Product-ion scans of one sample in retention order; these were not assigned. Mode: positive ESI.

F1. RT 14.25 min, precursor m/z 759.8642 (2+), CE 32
strong (>30%): 439.9151 598.8914 599.8961
medium (5-30%): 291.8062 377.8797 397.9020 405.8733 435.9173 437.9215 440.9211 453.9313 584.9055 596.8995 600.8917 612.8946 743.8807 757.8661 759.8721 920.8306
weak (<5%): 273.7980 276.9478 295.8019 303.8056 307.8007 309.8150 379.8712 380.7365 423.8893 436.9213 538.8661 556.8812 585.9058 594.8954 597.8950 761.8517 921.8162

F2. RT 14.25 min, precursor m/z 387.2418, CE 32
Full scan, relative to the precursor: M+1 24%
strong (>30%): 337.2046 355.2155 373.2263
medium (5-30%): 319.1946
weak (<5%): 307.1936

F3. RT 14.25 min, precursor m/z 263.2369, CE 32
strong (>30%): 81.0699 95.0854 109.1012 133.1010 245.2265
medium (5-30%): 57.0703 67.0544 69.0702 83.0856 84.9597 91.0543 93.0699 97.1015 105.0701 107.0854 119.0859 121.1016 123.1172 135.1169 137.1329 147.1167 149.1325 151.1470 161.1320 163.1486 165.1630 174.9011 175.1486 179.1808 189.1641 190.8735 192.9122 208.8841 219.2113 230.9370 248.9052

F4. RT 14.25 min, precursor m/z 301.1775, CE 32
strong (>30%): 155.0390 173.0477 175.0448 193.0546 254.8418
medium (5-30%): 80.9477 84.9597 111.1398 142.0951 159.0815 269.0341 272.8581 273.8497

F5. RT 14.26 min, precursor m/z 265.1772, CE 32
strong (>30%): 72.9375 84.9603 96.9375 128.9639 146.9753 190.9854 201.8688 202.9863 206.8691 208.8847 220.9967 227.9523 232.9351 232.9947 234.9628 236.9546 251.0054
medium (5-30%): 74.9301 128.8750 172.9751 190.8740 203.8784 220.9518

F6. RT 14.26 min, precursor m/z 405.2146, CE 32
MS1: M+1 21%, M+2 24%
strong (>30%): 371.1717 373.1873 391.1972
medium (5-30%): 131.0003 145.0163 158.9953 170.9949 173.0105 174.9912 185.0126 189.0062 201.0424 230.0452 262.0344 389.1830 403.1960
weak (<5%): 80.9479 90.0333 143.0009 157.0193 166.9279 184.0396 273.0682 301.0974 369.1683

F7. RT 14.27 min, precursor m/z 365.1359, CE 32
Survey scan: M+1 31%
strong (>30%): 365.1337
medium (5-30%): 202.8729 218.8678 336.9324
weak (<5%): 80.9473 169.8650 220.8824 318.9205 337.9366

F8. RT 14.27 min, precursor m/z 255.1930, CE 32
strong (>30%): 84.9598 208.9778 213.0108 222.9936 241.0040
medium (5-30%): 80.9481 102.9703 139.0733 146.9789 164.9892 166.9447 168.9237 176.9901 183.0002 186.9342 190.9689 194.9993 195.1366 196.9186 196.9566 203.9328 211.0294 226.9824 227.0277 231.0197 240.9380
weak (<5%): 57.0695 81.0698 95.0854 116.9673 182.9402 185.9276 209.0145 210.9317 214.9691 241.9940

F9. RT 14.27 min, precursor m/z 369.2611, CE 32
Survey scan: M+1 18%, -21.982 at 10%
strong (>30%): 369.2628
medium (5-30%): 337.2090
weak (<5%): 80.9484 109.1033 122.0861 135.1163 147.1182 161.1324 213.0985 231.0337 245.0469 352.0469 355.2202

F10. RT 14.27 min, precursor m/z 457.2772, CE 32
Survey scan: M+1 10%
strong (>30%): 457.2776
weak (<5%): 80.9473 86.0066 204.8800

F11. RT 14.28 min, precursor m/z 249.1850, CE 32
strong (>30%): 150.0676 160.1245 188.9675 202.8964 220.9060 249.1829
medium (5-30%): 58.9605 76.9707 80.9483 84.9597 90.9866 99.0800 133.1006 139.0730 152.9473 156.8919 161.0962 170.9573 174.9006 176.1198 184.8855 189.0196 192.9115 202.9845 206.9784 217.0128 220.9502 220.9936 234.9193 235.0905
weak (<5%): 145.1009 175.1124 184.9762 216.9166 227.9501 238.9149

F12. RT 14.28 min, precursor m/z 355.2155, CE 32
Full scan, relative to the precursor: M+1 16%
strong (>30%): 337.2073 355.2109
medium (5-30%): 80.9482 148.9133 203.0882 341.2397

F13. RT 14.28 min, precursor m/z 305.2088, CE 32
strong (>30%): 202.8731 218.8682 220.8837
medium (5-30%): 51.9406 67.9351 84.9597 102.9488 201.8664 203.8803 216.8885 217.8602 219.8734 221.8828 230.8673 232.8839 234.9001 242.9056 258.8432 272.9579 276.8542 290.9617
weak (<5%): 50.0593 75.0912 84.9386 215.8863 236.8768

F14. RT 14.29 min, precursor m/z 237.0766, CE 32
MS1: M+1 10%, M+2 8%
strong (>30%): 224.0645
medium (5-30%): 51.9401 80.9475 84.9595 99.0799 100.0746 149.0580 168.8836 169.8421 179.9166 180.9259 195.9104 196.9203 197.9267 205.9893 208.0686 223.9456 224.9572 226.0790

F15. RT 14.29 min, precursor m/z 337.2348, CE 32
strong (>30%): 337.2329
medium (5-30%): 202.8722 218.8677 220.8835 290.9588
weak (<5%): 67.9348 84.9591 113.9456 114.1388 181.0831 190.8744 195.0982 203.8787 208.8818 216.8894 219.8710 221.8822 230.8662 242.9058 248.8780 258.8638 272.9515 304.9366 308.8999 308.9695 319.2250 322.9179

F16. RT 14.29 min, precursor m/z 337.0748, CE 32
strong (>30%): 202.8728 208.8824 218.8680 220.8843 290.9648 308.9677 322.9227
medium (5-30%): 67.9348 161.9676 181.0833 190.8738 195.0994 201.8653 216.8871 219.8738 230.8682 234.8995 236.8757 242.9036 258.8597 304.9427 308.8954

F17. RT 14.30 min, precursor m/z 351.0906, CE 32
strong (>30%): 322.9561 351.0910
medium (5-30%): 202.8728 218.8685 220.8839 258.8634 274.9795 304.9417
weak (<5%): 54.9208 67.9349 80.9479 84.9369 84.9604 98.9834 111.9340 139.0161 139.8994 200.8576 201.8641 203.8819 216.8894 219.8738 286.9308 319.1465 319.2241 337.1295 340.9644

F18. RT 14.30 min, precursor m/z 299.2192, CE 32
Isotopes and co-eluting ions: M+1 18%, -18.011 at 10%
strong (>30%): 299.2197
weak (<5%): 285.0304

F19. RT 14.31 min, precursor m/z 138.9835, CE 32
strong (>30%): 66.1508 79.2488

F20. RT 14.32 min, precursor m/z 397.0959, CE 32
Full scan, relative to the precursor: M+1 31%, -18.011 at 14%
strong (>30%): 91.0543 253.0749 279.0539 297.0646
medium (5-30%): 131.0379 235.0640 271.0857 397.0954
weak (<5%): 113.0283 149.0492 160.9919 165.0229 179.0023 197.0125 217.0538 261.0456 267.0905 293.0699 311.0832 313.0366

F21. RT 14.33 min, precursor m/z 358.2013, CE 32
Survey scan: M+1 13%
strong (>30%): 269.2480
medium (5-30%): 91.0534 269.3117
weak (<5%): 102.0913 243.7968 284.3544

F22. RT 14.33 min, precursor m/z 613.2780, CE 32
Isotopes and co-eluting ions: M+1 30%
strong (>30%): 335.1254
medium (5-30%): 80.9477 186.8065 301.1399

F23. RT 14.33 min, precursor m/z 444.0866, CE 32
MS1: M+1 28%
strong (>30%): 91.0543 105.0334 221.9614 278.0229
medium (5-30%): 55.9347 165.9722 239.9718 248.9503 266.9602 296.0300
weak (<5%): 52.9520 53.9180 125.9757 149.0213 156.8703 199.9687 301.8145 310.0570

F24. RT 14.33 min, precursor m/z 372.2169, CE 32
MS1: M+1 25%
strong (>30%): 60.0811 283.2644
medium (5-30%): 80.9481 323.9517 336.2227

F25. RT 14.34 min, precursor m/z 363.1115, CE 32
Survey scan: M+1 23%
strong (>30%): 80.9482 182.0298 235.0626 253.0766 279.0539 297.0668
medium (5-30%): 302.7530

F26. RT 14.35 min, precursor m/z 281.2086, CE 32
strong (>30%): 57.0703 80.9478 81.0703 83.0859 84.9595 95.0855 100.9300 150.0251 165.0906 180.8890 202.8958 208.8823 220.9087 226.8903 237.0092 249.1870

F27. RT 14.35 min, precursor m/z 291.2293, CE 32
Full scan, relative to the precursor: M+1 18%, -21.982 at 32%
strong (>30%): 208.8843 218.8667 220.8834 249.1853 262.8254
medium (5-30%): 176.0812 201.8673 202.8743 219.8743 259.1168 263.8280

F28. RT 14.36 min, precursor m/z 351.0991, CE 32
strong (>30%): 202.8733 218.8672 220.8837 304.9417 322.9561
medium (5-30%): 67.9354 70.8974 80.9476 84.9373 112.1306 139.0155 146.9680 200.8573 201.8686 203.8770 217.8572 219.8716 230.8690 234.8982 258.8618 274.9780 286.9327 302.7987 319.1474 336.9399 340.9616

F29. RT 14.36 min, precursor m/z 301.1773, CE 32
strong (>30%): 155.0372 173.0487 175.0433 193.0551 245.0774

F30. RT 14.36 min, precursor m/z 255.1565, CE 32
strong (>30%): 84.9598 208.9780 213.0103 222.9944 226.9831 241.0044
medium (5-30%): 80.9477 102.9695 130.1603 139.0728 146.9781 164.9885 166.9459 168.9263 182.9997 186.9350 190.9704 195.0002 196.9201 196.9564 203.9365 209.0150 211.0276 225.0426 227.0314 231.0212 240.9395
weak (<5%): 95.0851 98.9844 109.1014 121.1003 176.9909 183.9113 223.0491 223.0596 225.9589

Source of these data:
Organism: Homo sapiens
Instrument: Thermo Q Exactive HF-X Orbitrap
Study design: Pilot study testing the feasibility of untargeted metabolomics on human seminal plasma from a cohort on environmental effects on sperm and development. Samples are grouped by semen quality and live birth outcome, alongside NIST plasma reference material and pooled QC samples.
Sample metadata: material: seminal plasma; clinical group: normal semen quality; birth outcome: Not-live birth; chromatography: Reversed phase; Acquity UPLC HSS T3 C18 (100 x 2.1mm, 1.8um); seminal quality: NSQ
Study: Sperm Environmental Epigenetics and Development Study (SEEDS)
